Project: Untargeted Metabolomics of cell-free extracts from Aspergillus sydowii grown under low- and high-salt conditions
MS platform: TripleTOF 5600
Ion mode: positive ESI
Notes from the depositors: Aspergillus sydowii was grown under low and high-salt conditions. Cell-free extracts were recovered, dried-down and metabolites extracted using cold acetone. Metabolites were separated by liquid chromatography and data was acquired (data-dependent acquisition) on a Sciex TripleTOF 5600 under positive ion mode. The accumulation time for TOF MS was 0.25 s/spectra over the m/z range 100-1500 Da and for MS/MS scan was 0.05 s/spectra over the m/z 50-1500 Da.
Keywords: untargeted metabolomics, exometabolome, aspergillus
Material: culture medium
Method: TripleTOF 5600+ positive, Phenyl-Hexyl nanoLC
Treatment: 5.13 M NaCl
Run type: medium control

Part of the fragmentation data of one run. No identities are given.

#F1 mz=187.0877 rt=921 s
mz:
57.0726 71.0876 72.0901 85.1035 86.1058 95.0883 96.9627 97.9693 98.9768 99.0847 99.1150 100.1190 100.9564 101.9650 113.9644 114.1350 116.9513 117.9613 123.1172 128.9515 130.9460 140.9581 140.9870 141.9590 142.9962 144.0816 145.9565 152.1135 155.1060 159.0900 169.1241 170.0617 170.1985 171.0852 171.9659 187.0862
rel. int.:
0.04 0.06 0.05 0.04 0.04 0.03 0.03 0.04 0.11 0.05 0.04 0.04 0.05 0.03 0.05 0.03 0.07 0.05 0.03 0.34 0.05 0.04 0.14 0.69 0.04 0.04 0.25 0.03 0.07 0.09 0.03 0.07 0.05 0.12 0.07 1.00

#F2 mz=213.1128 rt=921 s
mz:
69.0694 107.0577 107.0825 125.0555 135.1183 139.0471 139.0838 149.1320 150.1394 151.1108 153.1232 153.1341 167.0598 167.1540 167.1635 168.1383 168.1539 177.1246 185.1768 195.1471 196.1431
rel. int.:
0.04 0.14 0.05 0.12 0.65 0.07 0.04 0.11 0.10 0.06 0.12 0.12 0.14 0.12 0.10 0.10 0.04 0.34 0.08 1.00 0.06

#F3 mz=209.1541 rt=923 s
mz:
109.0671 115.0754 121.0283 121.0659 123.0037 123.0773 131.0827 135.0224 135.0405 135.0813 135.1192 139.0391 149.0480 149.0532 149.0928 149.1268 151.0391 153.0865 153.0996 163.0352 163.0667 163.0892 163.1082 167.0644 173.1257 177.1272 181.1040 181.1435 181.1502 190.9332 191.0705 191.1060 191.1403 191.1712 192.0935 194.0017
rel. int.:
0.13 0.08 0.36 0.09 0.13 0.05 0.05 0.05 0.06 0.16 0.10 1.00 0.06 0.09 0.06 0.05 0.15 0.05 0.10 0.73 0.11 0.17 0.16 0.28 0.06 0.11 0.15 0.07 0.04 0.05 0.16 0.37 0.55 0.26 0.10 0.14

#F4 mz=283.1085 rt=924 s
mz:
75.0283 105.0348 135.1137 167.0536 167.0718 171.0875 192.9583 195.0518 195.0892 195.1382 213.0687 242.0850 247.1735 265.1104 265.1334 266.9943 283.1078
rel. int.:
0.01 0.01 0.04 0.01 0.01 0.02 0.02 0.09 0.02 0.04 0.29 0.01 0.02 0.01 0.02 0.07 1.00

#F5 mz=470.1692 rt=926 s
mz:
149.0955 165.0894 183.0892 195.0941 213.0594 215.1261 223.0791 240.1096 259.1552 303.1790 391.2360 435.2421 435.2580 435.2715 453.2729 470.1654
rel. int.:
0.14 0.04 0.06 0.04 0.11 0.58 0.10 1.00 0.13 0.18 0.08 0.06 0.19 0.07 0.09 0.78

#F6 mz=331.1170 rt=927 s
mz:
98.9853 113.0617 137.0615 154.0823 161.0603 162.0688 165.0687 176.9933 193.0716 202.1066 203.1095 213.0904 225.0866 225.1029 253.0879 254.0941 257.1087 261.1034 271.1911 271.2230 271.2632 273.1083 281.0811 284.1040 285.1127 285.1721 285.2843 295.2177 301.1041 301.1112 313.0430 313.1110 313.2205 313.2555 314.0988 331.1211
rel. int.:
0.08 0.09 0.27 0.14 0.27 0.06 0.08 0.08 0.05 0.05 0.04 0.04 0.26 0.05 0.92 0.11 0.07 0.04 0.04 0.04 0.04 0.12 0.24 0.12 0.64 0.08 0.04 0.14 0.08 0.07 0.11 1.00 0.09 0.07 0.05 0.52

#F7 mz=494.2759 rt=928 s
mz:
174.1645 293.1345 321.1289 366.1826 378.1802 378.2028 423.2372 494.2774
rel. int.:
0.06 0.20 0.05 0.16 0.43 0.05 1.00 0.24

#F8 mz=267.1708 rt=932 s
mz:
129.0784 153.0892 159.1130 175.1093 179.0775 179.1148 181.0663 203.0912 207.0652 207.0877 207.1481 211.0923 219.1441 221.0867 221.1271 221.1456 221.1602 225.1045 231.1104 231.1281 249.1440 249.1866 267.1724
rel. int.:
0.02 0.02 0.03 0.02 0.03 0.05 0.06 0.02 0.02 0.03 0.04 0.02 0.03 0.03 0.02 0.02 0.04 0.02 0.03 0.03 0.59 0.03 1.00

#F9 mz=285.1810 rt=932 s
mz:
72.0813 85.1045 155.1137 159.1388 174.1520 183.1125 186.2255 194.9285 202.1039 211.1054 229.1132 231.1756 239.1545 243.8882 249.1712 257.0780 257.1899 267.1149 267.1421 267.1583 267.1756 285.1837
rel. int.:
0.07 0.03 0.06 0.05 0.07 1.00 0.07 0.06 0.09 0.30 0.05 0.07 0.04 0.03 0.06 0.05 0.04 0.03 0.04 0.03 0.04 0.66

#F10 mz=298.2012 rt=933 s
mz:
109.1039 167.1444 266.0165 280.1957 281.0514 282.0522 298.2011
rel. int.:
0.04 0.45 0.07 0.03 0.06 1.00 0.60

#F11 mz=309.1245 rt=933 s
mz:
124.1094 131.0487 155.1112 161.0641 165.0850 171.1142 180.1036 193.1617 202.1013 213.1555 216.9447 221.1449 221.1564 227.1382 263.0779 273.1865 291.1620 291.1925 309.1211
rel. int.:
0.15 0.51 0.09 0.09 0.16 0.09 0.05 0.15 0.25 0.10 0.15 0.53 0.47 0.05 0.06 0.29 0.64 1.00 0.65

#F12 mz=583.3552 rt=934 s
mz:
159.0672 168.1427 216.1203 286.1748 369.2370 395.2728 583.3510
rel. int.:
0.02 0.01 0.14 0.01 0.20 0.02 1.00

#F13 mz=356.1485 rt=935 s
mz:
73.0510 111.0417 111.0506 123.1217 153.0553 156.0766 182.0957 202.1025 202.1132 212.1382 216.1113 217.1257 228.1045 236.1084 243.1487 244.0996 246.1054 246.1184 248.1039 249.1856 250.1258 257.0341 260.1113 266.9861 267.9997 278.1257 292.1295 296.1285 296.1534 320.1639 324.2163 338.0659 338.1259 338.1443 338.1878 356.1508
rel. int.:
0.06 0.19 0.06 0.05 0.06 0.12 0.08 0.05 0.06 0.05 0.07 0.05 0.18 1.00 0.07 0.19 0.10 0.23 0.09 0.05 0.21 0.07 0.30 0.07 0.37 0.17 0.06 0.06 0.06 0.15 0.06 0.08 0.13 0.52 0.10 0.33

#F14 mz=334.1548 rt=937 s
mz:
123.1165 130.0638 132.0804 145.0423 184.1324 202.1091 203.0820 205.0978 219.1745 284.1926 285.1840 288.2016 298.2163 316.1147 316.1874
rel. int.:
0.04 1.00 0.04 0.04 0.03 0.14 0.07 0.03 0.14 0.09 0.05 0.04 0.09 0.04 0.07

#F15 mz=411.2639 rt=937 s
mz:
145.0533 163.8433 200.1325 202.1108 285.1697 298.1949 305.2040 311.2106 311.7102 338.2311
rel. int.:
0.18 0.04 0.08 0.41 0.10 0.20 0.15 1.00 0.21 0.60

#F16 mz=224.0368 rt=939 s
mz:
137.9635 138.9735 141.9359 141.9731 150.0254 150.0364 158.9770 167.9686 177.9592 178.0637 181.0329 181.9933 182.0283 182.0978 182.1208 182.9602 183.0016 183.0495 200.9706 201.0616 206.0839 206.1362 206.1631 207.0273 208.0316 210.0154 211.0546
rel. int.:
0.14 0.18 0.18 0.06 0.04 0.05 0.04 0.03 0.06 0.04 0.11 0.05 0.19 0.06 0.03 1.00 0.15 0.19 0.04 0.11 0.05 0.10 0.04 0.05 0.73 0.07 0.04

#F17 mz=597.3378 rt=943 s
mz:
123.1180 138.1262 176.0938 182.1187 202.1078 216.1238 298.1960 383.2178 383.2661
rel. int.:
0.03 0.05 0.04 0.15 0.04 0.58 0.04 1.00 0.10

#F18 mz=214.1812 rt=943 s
mz:
84.9607 95.0890 140.9951 141.0066 150.0451 158.0167 158.0312 161.1327 169.1597 173.0182 196.0132 197.1507
rel. int.:
0.06 0.03 0.16 0.24 0.05 0.05 0.33 0.13 0.06 0.20 0.03 1.00

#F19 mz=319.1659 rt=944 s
mz:
125.1125 133.1045 139.0830 157.0535 165.0932 167.0819 173.0116 191.1058 193.1311 194.1152 195.1503 197.0664 202.1091 223.1444 225.1584 231.1175 245.1091 251.1360 251.1500 255.1707 255.2104 259.2052 259.2324 273.1790 273.2252 283.2021 291.1635 291.1845 301.0819 301.1413 301.1664 301.1976 301.2065 301.2228 301.2446 302.2490
rel. int.:
0.05 0.05 0.11 0.17 0.09 0.16 0.08 0.19 0.06 1.00 0.13 0.06 0.24 0.62 0.05 0.07 0.14 0.22 0.27 0.14 0.05 0.07 0.20 0.20 0.09 0.46 0.10 0.06 0.15 0.18 0.25 0.15 0.08 0.25 0.09 0.06

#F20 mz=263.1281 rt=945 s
mz:
95.0573 121.0289 123.0467 125.1347 133.0640 137.0539 139.0369 139.0458 157.0615 159.0890 163.0748 171.0865 171.1200 175.1088 175.1163 185.0909 185.1046 189.0890 190.1304 199.0979 199.1141 199.1221 201.1089 205.0502 205.0775 217.0724 217.1056 217.1191 217.1329 217.1489 227.1035 227.1186 245.1030 245.1200 246.0909 263.1245
rel. int.:
0.02 0.08 0.07 0.06 0.04 0.03 0.21 0.10 0.03 0.03 0.29 0.02 0.05 0.04 0.05 0.03 0.07 0.07 0.03 0.02 0.14 0.02 0.05 0.02 0.04 0.02 0.02 0.07 0.10 0.09 0.13 0.05 0.32 0.29 0.04 1.00

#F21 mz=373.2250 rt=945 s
mz:
73.0495 88.0774 266.9998 267.9980 268.9998 283.0434 341.0349 355.0632 357.0681 373.2283
rel. int.:
0.05 0.05 0.13 0.08 0.41 0.05 0.04 0.03 1.00 0.18

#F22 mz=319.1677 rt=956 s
mz:
109.1046 130.0702 135.0815 137.0950 139.0877 157.0536 162.0709 166.1266 167.0786 173.0065 179.1505 194.1162 196.1307 196.1418 197.0973 202.1020 202.1134 203.1154 207.0603 213.0777 213.1306 215.1456 221.0985 223.1487 251.1371 273.2090 283.2424 291.1773 301.1524 301.1855 301.2133 301.2286 301.2478 301.2611 302.2025 319.1691
rel. int.:
0.01 0.01 0.01 0.03 0.09 0.02 0.02 0.01 0.15 0.01 0.01 0.26 0.03 0.01 0.01 0.02 0.02 0.02 0.02 0.02 0.02 0.02 0.02 0.23 0.09 0.02 0.17 0.07 0.02 0.01 0.05 0.02 0.08 0.03 0.03 1.00

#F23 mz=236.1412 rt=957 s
mz:
133.1081 136.0500 136.0614 142.1236 144.0044 157.1483 162.0921 172.0153 177.9959 180.0763 180.1009 190.1744 218.1674 218.1958 236.1401
rel. int.:
0.01 0.05 0.02 0.09 0.01 0.01 0.11 0.01 0.01 0.01 0.01 0.01 0.02 0.04 1.00

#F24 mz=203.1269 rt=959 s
mz:
83.0870 115.0391 115.1112 125.0962 129.0024 129.0172 129.0277 129.0730 131.9507 135.0803 139.0736 139.1088 149.1333 153.0881 157.0327 157.0488 157.0950 157.1192 157.1311 161.0913 161.9658 167.1438 171.1037 184.9878 185.1197 185.1446
rel. int.:
0.05 0.04 0.04 0.12 0.06 0.03 0.04 0.06 0.03 0.04 0.08 0.07 0.05 0.08 0.10 0.35 0.03 0.04 0.05 0.04 0.04 0.07 0.04 0.06 1.00 0.04

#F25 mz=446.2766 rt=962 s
mz:
136.0621 147.0630 148.0656 208.0408 275.2075 325.9913 335.2357 341.0226 342.0197 356.0723 410.2733 428.2467 428.2701 430.0870 446.2754
rel. int.:
0.17 0.03 0.02 0.02 0.03 0.04 0.05 0.16 0.50 0.02 0.03 0.03 0.04 0.12 1.00

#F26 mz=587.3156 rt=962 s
mz:
123.1178 202.1070 216.1233 289.1155 289.1623 298.1969 326.1881 326.2078 361.1821 373.1979 399.2176 455.2805 587.3181
rel. int.:
0.06 0.06 0.33 0.03 0.02 0.02 0.02 0.02 0.03 0.50 0.04 0.05 1.00

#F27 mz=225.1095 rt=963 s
mz:
123.0059 131.0511 137.0104 137.0650 146.0709 150.9856 151.0007 151.0327 155.0711 155.1427 165.0874 165.1097 168.9801 169.0414 179.0268 179.0700 183.0948 183.1173 183.8633 183.9654 184.0096 189.1608 197.0742 207.0348 207.1403 207.1739 209.0284 225.1077
rel. int.:
0.21 0.03 0.08 0.02 0.03 0.02 0.02 0.17 0.08 0.02 0.03 0.18 0.12 0.03 0.07 0.17 0.05 0.08 0.02 0.15 0.04 0.03 0.08 0.04 0.67 0.11 0.33 1.00

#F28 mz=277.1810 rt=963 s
mz:
139.0028 157.0500 160.9532 184.1310 185.0378 188.9819 202.1077 203.0937 217.1398 217.1532 219.1353 219.1573 231.0943 236.8358 243.1443 256.8408 259.1707
rel. int.:
0.03 1.00 0.03 0.05 0.03 0.05 0.05 0.23 0.04 0.04 0.04 0.07 0.03 0.05 0.05 0.09 0.04

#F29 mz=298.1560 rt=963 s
mz:
130.0643 144.0812 154.0656 156.0795 182.0599 199.0858 239.0765 253.1404 257.0837 266.0164 266.0338 270.1602 270.1776 281.1255 282.0518 298.1550
rel. int.:
0.02 0.11 0.05 0.02 0.11 0.08 0.03 0.07 0.03 0.03 0.02 0.02 0.02 0.06 0.68 1.00

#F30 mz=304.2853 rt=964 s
mz:
111.1169 202.1055 219.1739 235.1149 258.1471 269.1152 286.2330 286.2748 304.2852
rel. int.:
0.03 0.05 0.81 0.03 0.05 0.03 0.03 0.12 1.00

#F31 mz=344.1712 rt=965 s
mz:
97.0790 119.0880 123.1158 126.0669 143.1007 156.0773 159.0640 159.1148 162.0710 165.0889 202.1066 226.0596 231.1052 255.2071 258.1500 286.1638 291.1941 296.0837 298.1563 309.1905 326.0162 326.1079 326.1716 327.0755 327.2044 344.1731
rel. int.:
0.06 0.19 0.39 0.39 0.28 0.14 0.22 0.29 0.22 0.30 0.82 0.26 0.26 0.37 0.37 0.69 0.10 0.40 1.00 0.31 0.21 0.21 0.21 0.84 0.21 0.43

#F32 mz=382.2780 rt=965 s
mz:
57.0367 99.0847 101.0939 133.0965 157.1189 220.0947 249.1684 285.2029 364.1278 365.2608 365.2783
rel. int.:
0.33 1.00 0.14 0.83 0.72 0.85 0.34 0.97 0.27 0.55 0.27

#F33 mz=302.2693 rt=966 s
mz:
95.0910 99.0875 102.0914 111.0414 123.1204 152.0636 158.0949 173.0129 184.1321 197.1918 202.1058 209.9633 216.1328 227.1188 228.1438 231.1498 249.1435 249.1725 251.1292 255.9266 256.0768 256.1795 257.1259 261.0324 266.1737 266.2220 267.1736 267.2034 284.0530 284.1063 284.1336 284.1641 284.1946 284.2485 285.1905 302.2715
rel. int.:
0.02 0.01 0.02 0.01 0.01 0.01 0.01 0.01 0.01 0.23 0.04 0.02 0.01 0.01 0.01 0.01 0.04 0.05 0.03 0.01 0.01 0.01 0.02 0.01 0.02 0.01 0.01 0.02 0.03 0.02 0.01 0.04 0.02 0.06 0.01 1.00

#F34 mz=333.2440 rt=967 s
mz:
81.0756 95.0889 145.0973 151.1064 161.1293 165.0961 165.1338 181.0836 191.1120 202.1181 205.1238 241.1625 255.8588 261.2223 269.1940 279.2173 279.2349 287.1683 287.1922 287.2041 297.2361 297.2562 315.2007 315.2383
rel. int.:
0.06 0.20 0.16 0.16 0.13 0.33 0.13 0.14 0.14 0.14 0.05 0.16 0.41 0.44 0.68 0.17 1.00 0.17 0.17 0.31 0.20 0.17 0.59 0.06

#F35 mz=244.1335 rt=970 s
mz:
163.1508 180.1736 198.1886 202.1234 208.1701 226.1794 244.1348
rel. int.:
0.03 0.07 0.04 0.36 0.23 1.00 0.67

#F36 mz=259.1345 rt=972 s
mz:
107.0525 111.0469 129.0582 131.0881 141.0741 142.1225 145.0990 159.0803 159.0917 171.1035 171.1417 173.1000 175.1089 176.9731 185.1148 185.1414 189.1251 195.1165 199.0772 199.1103 201.0913 203.1506 213.0261 213.0852 213.1336 217.0765 217.1067 217.1205 217.8785 218.0254 223.1667 226.1768 241.1222 241.1779 241.1983 242.0980
rel. int.:
0.08 0.04 0.11 0.24 0.05 0.07 0.05 0.25 0.11 0.05 0.10 0.10 0.09 0.05 0.19 0.07 0.88 0.05 0.06 0.22 1.00 0.08 0.06 0.14 0.04 0.06 0.04 0.05 0.04 0.09 0.09 0.07 0.57 0.05 0.11 0.06

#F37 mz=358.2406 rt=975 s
mz:
115.0421 136.0614 138.0690 140.0714 145.0533 168.1181 202.1148 219.1749 224.2011 226.1828 256.0483 263.1667 266.0371 266.1640 267.1284 268.0002 268.9991 271.1052 282.1436 284.1658 285.1340 292.1055 294.0393 294.1017 298.1100 299.1130 300.1107 305.1882 312.0955 312.1252 317.0505 322.2411 323.1968 340.1158 340.1552 340.2277
rel. int.:
0.06 0.09 0.06 0.30 0.07 0.06 0.09 1.00 0.07 0.10 0.07 0.07 0.06 0.47 0.09 0.06 0.06 0.10 0.18 0.10 0.07 0.06 0.08 0.08 0.07 0.08 0.21 0.13 0.12 0.11 0.06 0.11 0.08 0.35 0.08 0.13

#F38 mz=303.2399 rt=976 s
mz:
60.0591 145.0471 147.1252 151.0398 157.0324 159.0829 161.0768 161.0938 162.0757 171.0617 171.0765 173.0901 195.1089 202.1073 227.1424 227.1892 245.1094 257.0520 257.1471 257.2444 262.0468 267.1911 285.0971 285.1427 285.1817 285.2222 286.0937
rel. int.:
1.00 0.05 0.06 0.76 0.13 0.13 0.06 0.03 0.13 0.03 0.20 0.10 0.14 0.14 0.11 0.25 0.04 0.08 0.08 0.08 0.12 0.08 0.04 0.38 0.13 0.32 0.13

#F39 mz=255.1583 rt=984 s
mz:
55.0574 91.1039 97.1053 134.0651 138.0616 149.0600 163.1514 167.0715 167.1045 181.1521 191.1794 199.1596 209.0913 209.1515 209.1749 209.1892 214.0275 214.1194 219.1318 237.1421 237.1607 237.1891 255.1558
rel. int.:
0.05 0.05 0.19 0.05 0.31 0.06 0.06 0.12 0.03 0.19 0.16 0.07 0.03 0.20 0.10 0.03 0.17 0.10 0.21 0.42 0.09 0.42 1.00

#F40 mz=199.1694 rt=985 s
mz:
69.0720 71.0536 97.1037 111.0417 111.0494 111.1167 153.0727 153.1303 157.0583 163.1632 169.0883 181.1189 199.1730
rel. int.:
0.35 0.09 0.05 0.06 0.06 1.00 0.11 0.06 0.18 0.08 0.06 0.08 0.80
